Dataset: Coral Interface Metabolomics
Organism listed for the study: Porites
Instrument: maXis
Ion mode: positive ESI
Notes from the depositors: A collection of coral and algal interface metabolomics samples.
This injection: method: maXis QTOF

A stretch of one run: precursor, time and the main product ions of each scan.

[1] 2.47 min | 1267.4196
mz,intensity
325.1122,100
487.1684,51
649.2170,23
163.0587,21
488.1706,19
650.2188,17
457.1530,16
326.1152,13
145.0507,12
289.0977,12

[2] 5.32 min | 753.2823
mz,intensity
695.3288,100
696.3241,51
697.3333,20
414.1763,10
279.1175,10
316.0665,9
136.0794,9
498.6785,9
389.2267,8
337.2028,8

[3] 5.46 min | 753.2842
mz,intensity
697.3394,100
695.3189,48
459.2595,19
432.6800,19
698.3344,19
699.3395,17
382.6929,16
389.2289,16
696.3365,12
387.2171,12

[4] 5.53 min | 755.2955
mz,intensity
697.3400,100
698.3417,36
699.3515,30
391.2483,15
455.1083,11
389.2186,10
500.1579,9
261.0253,9
530.6481,9
637.2290,9

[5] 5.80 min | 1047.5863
mz,intensity
535.2883,100
533.2707,97
534.3375,35
475.2700,33
534.2761,31
536.2871,27
600.3596,20
149.1324,17
633.1562,17
187.1074,16

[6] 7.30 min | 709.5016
mz,intensity
375.2507,100
357.2395,58
376.2519,27
532.3701,16
358.2429,11
473.3000,7
343.2228,7
533.3759,4

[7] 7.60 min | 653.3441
mz,intensity
653.3470,100
211.1458,33
593.3248,32
635.3311,29
549.3374,21
561.2828,20
262.1312,19
575.3130,19
594.3357,18
300.2290,18

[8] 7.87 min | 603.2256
mz,intensity
498.2043,100
499.2126,84
603.2256,76
500.2171,49
527.2051,47
528.2154,47
483.2131,37
525.1911,29
513.1891,27
548.2017,23

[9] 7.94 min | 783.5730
mz,intensity
403.2810,100
404.2873,35
385.2690,27
386.2800,9
404.3304,9
371.2533,6
405.2784,6
278.9053,5
359.0311,5
619.3325,5

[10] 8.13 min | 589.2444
mz,intensity
589.2440,100
530.2235,53
529.2256,31
501.2148,31
587.2409,20
365.1284,18
505.2214,17
533.2515,17
543.2371,17
315.2933,16

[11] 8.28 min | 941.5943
mz,intensity
609.2095,100
941.5985,50
533.3454,30
610.2070,20
627.2296,14
519.1668,11
171.9005,11
631.2043,11
434.6964,10
446.3155,10

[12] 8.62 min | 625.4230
mz,intensity
221.1517,100
119.0849,92
239.1817,76
121.0993,68
161.0905,62
157.0996,62
209.1266,60
133.0969,53
301.2047,52
109.0966,49

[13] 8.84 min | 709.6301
mz,intensity
367.3191,100
368.3210,29
365.3004,13
365.0985,9
177.1583,7
366.3071,7
365.9080,5
327.2363,5
231.1409,5
252.2243,5

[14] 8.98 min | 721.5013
mz,intensity
721.5010,100
94.0726,8
205.1595,8
181.9903,8
147.0810,8
159.1194,7
487.2966,7
198.8816,7
297.9118,7
345.9567,7

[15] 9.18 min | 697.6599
mz,intensity
360.3222,100
361.3250,40
360.3890,18
313.3163,14
312.1632,13
309.2725,12
242.2104,11
384.2118,11
267.9437,10
313.0560,10

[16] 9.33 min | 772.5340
mz,intensity
772.5339,100
256.8190,14
254.8234,13
370.7455,11
104.1038,11
610.4813,9
372.7414,7
374.7368,6
456.7831,6
611.4774,6

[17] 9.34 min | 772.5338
mz,intensity
772.5318,100
610.4846,7
138.9069,7
104.1038,6
414.0998,6
341.8002,6
366.8130,5
198.1337,5
331.1962,5
365.2120,5

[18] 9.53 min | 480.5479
mz,intensity
480.5472,100
463.2214,16
338.1130,16
224.0635,14
423.2209,14
104.1069,13
184.0746,13
337.1083,12
223.0559,12
273.1459,12

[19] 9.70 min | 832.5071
mz,intensity
774.5522,100
775.5486,40
407.7659,23
457.8037,19
284.8328,19
776.5455,18
775.6711,14
366.8213,13
135.1168,13
458.8323,13

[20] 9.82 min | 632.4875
mz,intensity
321.2433,100
335.2585,96
336.2618,92
322.2465,22
322.8278,16
209.1649,16
135.0819,16
197.0802,15
152.1185,13
121.1021,13

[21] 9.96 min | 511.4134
mz,intensity
511.4135,100
93.0689,14
255.0991,14
178.1625,11
138.9071,11
193.1349,10
192.1802,10
149.1350,10
227.0879,10
82.9503,10

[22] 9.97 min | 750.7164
mz,intensity
430.6978,100
376.7350,45
374.7380,43
432.6920,43
428.6987,35
482.7387,32
372.7413,23
314.7838,21
256.8171,21
371.7804,21

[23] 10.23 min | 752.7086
mz,intensity
430.6970,100
432.6919,97
488.6529,58
490.6541,47
485.6953,42
434.6901,41
374.7307,33
335.2551,31
483.7009,27
256.8177,25

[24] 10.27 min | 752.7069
mz,intensity
432.6941,100
430.6955,82
488.6545,46
374.7333,31
434.6939,30
372.7359,30
428.6985,30
485.6961,28
486.6566,27
254.8214,24

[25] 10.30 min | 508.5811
mz,intensity
508.5806,100
271.1191,16
375.2637,15
389.1879,14
132.0791,14
287.1554,14
184.9845,14
212.0382,14
211.0985,13
325.8351,13

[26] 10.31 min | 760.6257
mz,intensity
548.6136,100
490.6519,95
256.8215,65
546.6160,54
550.6047,48
254.8242,47
434.6937,44
488.6528,41
258.8195,38
430.6999,34

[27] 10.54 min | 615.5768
mz,intensity
615.5785,100
558.4866,27
85.1021,18
522.2313,18
521.2249,16
134.0280,15
138.9114,15
333.0635,14
251.1231,13
187.0257,13

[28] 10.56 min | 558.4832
mz,intensity
558.4848,100
256.8263,11
118.9783,9
275.1294,8
175.1445,8
386.2667,8
171.1061,8
440.3378,8
319.1799,7
96.0842,7

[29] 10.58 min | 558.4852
mz,intensity
558.4866,100
104.1106,7
403.1620,7
223.1506,7
110.0605,7
198.8591,6
138.9022,6
159.1161,6
515.3018,6
325.1678,6

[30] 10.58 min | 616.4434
mz,intensity
558.4849,100
559.4914,41
235.9494,13
560.4841,12
123.0812,11
254.8194,11
109.0016,10
335.2560,10
152.0033,10
280.9539,10
